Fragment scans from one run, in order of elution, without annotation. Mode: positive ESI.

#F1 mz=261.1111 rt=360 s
    96.053; 96
    135.001; 77
    179.961; 69
    182.950; 100
    187.925; 32
    201.936; 84
    208.967; 40
    214.933; 56
    241.911; 77
    245.964; 61

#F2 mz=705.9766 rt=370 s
    312.892; 7
    371.991; 11
    395.137; 12
    398.109; 12
    399.930; 9
    402.166; 9
    443.855; 10
    462.881; 10
    478.232; 6
    489.906; 8
    493.206; 7
    531.908; 8
    566.895; 13
    569.475; 6
    600.535; 7
    600.784; 9
    602.018; 8
    608.005; 8
    620.920; 10
    622.028; 6
    622.062; 8
    624.039; 10
    635.802; 15
    638.500; 6
    640.492; 8
    644.008; 100
    645.015; 16
    645.150; 8
    661.903; 9
    676.116; 7
    676.991; 12
    682.943; 10
    685.979; 6
    686.172; 6
    688.003; 6
    705.983; 25

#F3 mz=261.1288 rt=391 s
    101.947; 8
    128.983; 10
    138.061; 9
    140.988; 8
    150.890; 8
    152.938; 7
    169.013; 10
    174.017; 9
    179.958; 8
    180.065; 10
    193.023; 8
    193.942; 12
    217.981; 13
    225.975; 8
    235.998; 14
    261.129; 100

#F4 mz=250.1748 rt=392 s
    115.960; 6
    152.953; 7
    160.989; 10
    162.091; 5
    180.009; 7
    201.947; 11
    203.001; 9
    205.935; 12
    222.943; 8
    247.086; 8
    250.176; 100

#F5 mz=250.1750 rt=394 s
    105.975; 9
    145.017; 6
    158.965; 6
    166.934; 4
    168.935; 6
    180.907; 9
    184.893; 7
    184.944; 6
    188.029; 9
    191.982; 8
    198.142; 9
    204.959; 6
    206.123; 10
    210.908; 4
    211.985; 6
    212.933; 9
    218.952; 8
    230.989; 4
    234.155; 6
    235.094; 5
    250.178; 100

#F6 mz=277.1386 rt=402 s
    114.953; 10
    132.903; 13
    153.022; 9
    164.942; 12
    188.062; 10
    194.940; 14
    195.960; 10
    199.947; 9
    204.953; 11
    206.038; 12
    207.059; 11
    207.945; 5
    210.952; 11
    211.988; 5
    212.948; 11
    214.099; 12
    215.923; 8
    233.069; 10
    235.962; 5
    242.971; 13
    248.945; 8
    250.026; 9
    259.251; 9
    260.140; 11
    263.053; 7
    263.980; 11
    277.140; 100

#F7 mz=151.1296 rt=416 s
    120.081; 8
    122.097; 5
    134.096; 33
    135.104; 100
    136.107; 10
    151.131; 15

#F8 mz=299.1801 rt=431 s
    98.991; 4
    101.953; 4
    131.012; 4
    142.978; 4
    143.102; 4
    151.147; 5
    160.991; 4
    173.159; 4
    198.018; 4
    198.924; 3
    202.944; 5
    204.014; 7
    208.947; 5
    214.918; 6
    229.079; 5
    232.110; 5
    238.979; 4
    239.155; 4
    239.245; 3
    247.246; 5
    247.282; 4
    249.309; 5
    257.244; 14
    258.006; 6
    258.246; 3
    265.252; 3
    268.954; 5
    277.941; 5
    281.152; 4
    283.255; 2
    295.045; 4
    295.983; 2
    297.285; 5
    299.182; 100

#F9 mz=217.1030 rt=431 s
    101.945; 6
    105.070; 5
    115.999; 6
    125.045; 9
    128.983; 9
    131.003; 7
    137.004; 8
    158.997; 10
    179.958; 9
    186.964; 11
    187.125; 7
    217.106; 100

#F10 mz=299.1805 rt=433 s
    112.931; 9
    149.130; 6
    177.160; 7
    202.029; 7
    211.058; 6
    212.986; 7
    214.916; 12
    232.926; 4
    239.239; 6
    240.245; 3
    248.873; 7
    254.108; 5
    255.058; 6
    255.949; 8
    257.248; 10
    265.245; 4
    275.247; 4
    284.137; 5
    297.072; 5
    297.124; 4
    299.182; 100

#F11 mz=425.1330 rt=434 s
    125.986; 7
    160.923; 9
    161.054; 5
    165.164; 6
    177.181; 4
    188.955; 7
    231.971; 7
    264.983; 5
    267.155; 6
    280.146; 6
    287.130; 14
    287.154; 4
    295.209; 8
    300.181; 5
    313.889; 6
    329.043; 10
    331.214; 7
    337.055; 5
    339.984; 5
    341.255; 7
    346.951; 4
    360.905; 5
    363.955; 4
    365.015; 13
    382.933; 6
    384.301; 6
    385.824; 5
    387.209; 6
    388.256; 7
    398.030; 11
    406.460; 7
    406.926; 6
    408.175; 6
    423.290; 8
    425.134; 100

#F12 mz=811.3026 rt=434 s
    206.924; 7
    270.101; 8
    313.205; 6
    315.138; 8
    336.905; 7
    409.177; 8
    410.168; 6
    425.134; 100
    425.397; 5
    426.140; 25
    427.114; 6
    427.142; 10
    428.150; 5
    428.992; 6
    435.871; 6
    481.144; 5
    496.979; 6
    526.912; 5
    532.877; 5
    541.452; 6
    544.930; 7
    591.570; 7
    611.204; 5
    622.027; 6
    626.731; 6
    642.055; 8
    671.828; 6
    706.866; 7
    709.906; 6
    718.842; 6
    730.861; 7
    736.802; 5
    755.109; 6
    763.895; 5
    768.843; 6
    797.705; 7

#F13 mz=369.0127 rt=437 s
    162.137; 44
    182.858; 48
    190.977; 46
    224.980; 43
    246.923; 43
    247.928; 41
    248.980; 43
    250.943; 42
    267.940; 50
    268.103; 43
    285.104; 46
    290.007; 46
    301.220; 54
    304.990; 44
    307.861; 53
    317.000; 51
    318.995; 77
    325.985; 49
    329.006; 59
    330.989; 50
    332.165; 53
    337.658; 50
    338.976; 50
    339.008; 51
    339.998; 50
    348.996; 100
    358.015; 54
    360.024; 41
    369.014; 54

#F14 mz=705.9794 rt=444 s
    210.908; 10
    214.921; 11
    323.882; 17
    338.199; 10
    371.922; 10
    427.222; 10
    435.974; 9
    470.884; 9
    470.970; 9
    490.796; 8
    499.142; 9
    512.944; 8
    519.991; 16
    527.058; 12
    538.016; 21
    542.786; 9
    550.893; 16
    563.516; 9
    563.563; 9
    565.919; 8
    576.029; 14
    599.828; 11
    603.029; 12
    608.687; 13
    613.829; 10
    618.864; 11
    625.859; 11
    641.268; 15
    644.005; 100
    645.010; 10
    646.009; 7
    649.296; 13
    664.974; 13
    666.016; 10
    670.069; 14
    697.016; 10

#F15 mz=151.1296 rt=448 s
    120.080; 7
    121.084; 7
    134.095; 30
    135.104; 100
    136.106; 12
    151.130; 14

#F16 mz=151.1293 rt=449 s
    120.081; 7
    132.007; 4
    134.096; 29
    135.104; 100
    136.107; 10
    151.131; 12

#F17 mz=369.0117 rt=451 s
    214.916; 81
    239.986; 52
    261.026; 50
    271.932; 51
    280.879; 55
    290.903; 50
    297.992; 75
    309.206; 51
    309.907; 54
    314.895; 48
    318.976; 57
    319.239; 60
    328.999; 79
    331.013; 51
    337.976; 63
    338.082; 55
    339.008; 50
    342.270; 53
    345.130; 56
    349.003; 100
    358.011; 63
    360.008; 56
    360.943; 50
    365.898; 49
    369.014; 55

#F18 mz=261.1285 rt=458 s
    97.986; 11
    172.987; 8
    180.950; 7
    196.911; 7
    196.950; 7
    203.909; 7
    213.997; 6
    214.918; 10
    215.923; 8
    220.923; 5
    222.904; 6
    236.947; 9
    238.982; 4
    245.100; 5
    259.123; 7
    261.130; 100

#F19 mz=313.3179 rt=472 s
    135.054; 10
    141.959; 6
    142.160; 26
    143.159; 7
    146.898; 9
    172.171; 16
    184.171; 7
    184.942; 6
    192.927; 7
    202.955; 9
    215.018; 4
    218.928; 8
    221.018; 10
    225.069; 4
    229.118; 4
    230.893; 9
    231.002; 6
    238.890; 5
    243.996; 9
    247.232; 8
    251.031; 6
    253.123; 6
    261.912; 8
    263.993; 9
    265.133; 7
    271.135; 7
    271.263; 6
    273.030; 9
    275.109; 8
    279.247; 6
    280.146; 11
    281.179; 11
    285.007; 10
    294.977; 7
    304.122; 9
    313.321; 100

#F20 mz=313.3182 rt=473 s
    98.971; 7
    142.160; 23
    145.039; 6
    166.122; 9
    168.974; 4
    172.169; 29
    173.173; 8
    182.057; 6
    184.082; 6
    194.933; 8
    198.907; 8
    201.204; 10
    215.067; 6
    222.034; 8
    226.086; 8
    230.941; 10
    231.108; 7
    265.136; 7
    275.128; 8
    283.993; 9
    295.191; 6
    297.028; 8
    306.940; 4
    311.026; 7
    313.320; 100

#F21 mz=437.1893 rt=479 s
    222.153; 8
    224.151; 6
    273.902; 9
    294.167; 7
    308.252; 7
    310.924; 11
    314.206; 8
    317.276; 6
    329.227; 9
    338.851; 7
    348.915; 6
    350.903; 10
    351.186; 9
    358.941; 10
    369.852; 9
    370.871; 5
    373.239; 6
    379.056; 12
    390.880; 7
    411.111; 6
    415.197; 9
    416.910; 5
    427.148; 5
    427.399; 5
    428.107; 4
    435.288; 7
    435.430; 4
    437.191; 100

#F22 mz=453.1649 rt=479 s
    133.061; 9
    176.887; 13
    190.925; 13
    210.076; 8
    246.945; 7
    313.156; 7
    314.842; 14
    318.937; 10
    336.718; 6
    342.653; 7
    343.247; 6
    357.092; 7
    360.232; 11
    369.236; 11
    380.441; 10
    386.141; 9
    398.070; 12
    398.173; 12
    403.852; 10
    403.956; 13
    405.854; 11
    407.882; 9
    408.135; 5
    413.271; 15
    414.682; 12
    421.078; 12
    430.893; 14
    447.149; 6
    449.445; 8
    450.320; 11
    451.266; 6
    453.164; 100

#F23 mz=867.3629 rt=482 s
    107.964; 12
    158.961; 15
    177.998; 10
    233.127; 13
    249.083; 11
    300.927; 13
    300.982; 14
    345.233; 13
    409.930; 11
    413.269; 12
    453.169; 100
    453.289; 9
    454.173; 50
    454.221; 16
    455.166; 13
    456.168; 12
    479.326; 13
    488.044; 11
    522.477; 14
    527.506; 15
    529.762; 10
    620.618; 10
    622.047; 11
    638.087; 11
    658.784; 15
    692.992; 11
    704.365; 9
    705.004; 9
    710.001; 9
    753.299; 13
    761.938; 14
    800.974; 10
    811.774; 9
    827.963; 11
    844.972; 12
    865.154; 14

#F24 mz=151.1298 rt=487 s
    120.082; 8
    134.097; 28
    135.104; 100
    136.108; 15
    151.130; 13

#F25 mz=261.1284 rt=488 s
    142.973; 8
    144.003; 8
    151.037; 4
    159.113; 11
    197.976; 8
    199.109; 8
    203.135; 9
    220.134; 6
    222.984; 7
    223.186; 8
    240.999; 8
    241.076; 8
    256.937; 10
    257.029; 6
    258.003; 8
    259.287; 6
    261.131; 100

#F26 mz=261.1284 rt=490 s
    103.035; 12
    130.914; 13
    132.005; 14
    163.147; 9
    172.885; 11
    177.969; 14
    191.024; 10
    193.978; 14
    203.146; 12
    204.951; 11
    218.934; 14
    221.954; 9
    222.194; 16
    237.109; 9
    239.004; 11
    261.129; 100

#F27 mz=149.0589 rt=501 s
    105.036; 5
    120.080; 16
    134.096; 28
    135.105; 100
    136.106; 8
    149.062; 4

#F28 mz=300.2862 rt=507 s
    93.065; 12
    164.995; 7
    167.902; 12
    168.098; 13
    170.104; 6
    176.909; 7
    186.986; 14
    188.912; 13
    205.059; 15
    238.881; 10
    239.232; 8
    239.882; 13
    240.983; 16
    243.129; 11
    252.273; 9
    254.258; 17
    257.242; 9
    264.270; 12
    264.909; 5
    265.269; 11
    267.087; 10
    268.292; 6
    272.179; 11
    275.257; 13
    276.044; 8
    276.957; 8
    282.279; 100
    283.281; 13
    284.785; 6
    294.137; 8

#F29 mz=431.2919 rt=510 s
    135.004; 52
    198.991; 76
    212.005; 91
    228.901; 69
    231.114; 51
    245.073; 82
    266.928; 90
    296.857; 73
    298.852; 46
    312.122; 54
    316.854; 66
    318.905; 55
    328.902; 60
    338.412; 97
    338.932; 67
    341.126; 61
    344.332; 43
    346.955; 100
    347.074; 66
    347.671; 91
    359.138; 57
    364.133; 54
    371.914; 49
    373.201; 67
    406.280; 46
    412.291; 60
    429.298; 76

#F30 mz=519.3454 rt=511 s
    162.857; 8
    169.922; 8
    176.967; 9
    183.982; 11
    214.918; 11
    285.174; 13
    294.133; 10
    308.881; 5
    324.298; 11
    339.188; 7
    374.968; 7
    381.820; 9
    382.661; 7
    385.840; 6
    406.893; 9
    411.233; 7
    413.156; 7
    445.018; 14
    447.145; 7
    448.037; 5
    472.881; 9
    498.045; 10
    499.267; 13
    504.220; 8
    508.622; 7
    512.197; 6
    519.351; 100

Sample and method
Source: Streptococcus oralis
Acquired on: maXis
Sample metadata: material: biofilm extract
Data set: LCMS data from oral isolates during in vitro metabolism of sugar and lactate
